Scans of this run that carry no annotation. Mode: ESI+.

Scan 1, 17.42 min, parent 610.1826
vs, > 50 % at m/z 355.0682; 610.1769.
s, 20–50 % at m/z 221.0884; 267.0024; 281.0481; 400.9831.
m, 5–20 % at m/z 147.0626; 265.0104; 415.0287; 577.1494.

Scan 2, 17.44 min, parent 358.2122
vs, > 50 % at m/z 158.0938; 168.0797; 341.0902.
s, 20–50 % at m/z 143.0735; 144.9361; 152.0605.
m, 5–20 % at m/z 77.0386; 127.0912; 184.0793; 294.0704.

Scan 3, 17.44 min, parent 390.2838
vs, > 50 % at m/z 267.0108; 291.1936; 327.2133; 357.0713.
s, 20–50 % at m/z 73.0498; 219.1487; 234.1414; 252.9674; 268.9965; 357.0432.

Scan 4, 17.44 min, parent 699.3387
vs, > 50 % at m/z 217.1335; 360.1886; 360.2042; 686.3113.
s, 20–50 % at m/z 245.1237; 263.1374; 361.2032.
m, 5–20 % at m/z 263.1215; 306.1497; 360.1734.

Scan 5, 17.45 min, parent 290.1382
vs, > 50 % at m/z 128.0616; 143.0850; 216.1420; 244.1362.
s, 20–50 % at m/z 129.0708; 171.0808; 172.0838; 226.1270; 244.1232; 272.1198.

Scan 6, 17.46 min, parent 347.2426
vs, > 50 % at m/z 126.0955; 138.0507; 154.0864; 164.0612; 167.0765; 293.2082.
s, 20–50 % at m/z 119.0596; 125.0967; 173.1282; 319.1448.

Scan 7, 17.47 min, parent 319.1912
vs, > 50 % at m/z 93.0706; 95.0896; 119.0527; 119.0882; 129.0684; 169.1002; 203.0966; 260.0531.
s, 20–50 % at m/z 199.1120.
m, 5–20 % at m/z 69.0737.

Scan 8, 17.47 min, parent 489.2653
vs, > 50 % at m/z 489.2605.
m, 5–20 % at m/z 279.1286; 482.1469.
w, ≤ 5 % at m/z 265.1506.

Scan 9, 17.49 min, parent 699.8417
vs, > 50 % at m/z 263.1381; 360.1894.
s, 20–50 % at m/z 361.1843; 686.3214.
m, 5–20 % at m/z 70.0665; 84.0452; 264.1449; 430.2118; 430.2337; 668.2861.

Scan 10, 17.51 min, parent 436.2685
vs, > 50 % at m/z 124.0388.
m, 5–20 % at m/z 81.0708; 83.0874; 161.1281; 171.1002; 277.2130.
w, ≤ 5 % at m/z 55.0564; 97.1080; 107.0841; 125.0944.

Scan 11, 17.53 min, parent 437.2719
vs, > 50 % at m/z 124.0335; 124.0437; 133.1061; 208.0905.
s, 20–50 % at m/z 55.0577; 125.0446; 150.0251; 259.0856; 419.2863.

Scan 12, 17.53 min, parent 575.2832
vs, > 50 % at m/z 182.0430; 229.1512; 263.1320.
s, 20–50 % at m/z 70.0673; 144.0707; 301.1115; 319.1146.
m, 5–20 % at m/z 116.0714.
w, ≤ 5 % at m/z 86.1005.

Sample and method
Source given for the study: vinegar
Instrument: Agilent 5977B,  TripleTOF5600
Sample: material: commercial vinegar
Project: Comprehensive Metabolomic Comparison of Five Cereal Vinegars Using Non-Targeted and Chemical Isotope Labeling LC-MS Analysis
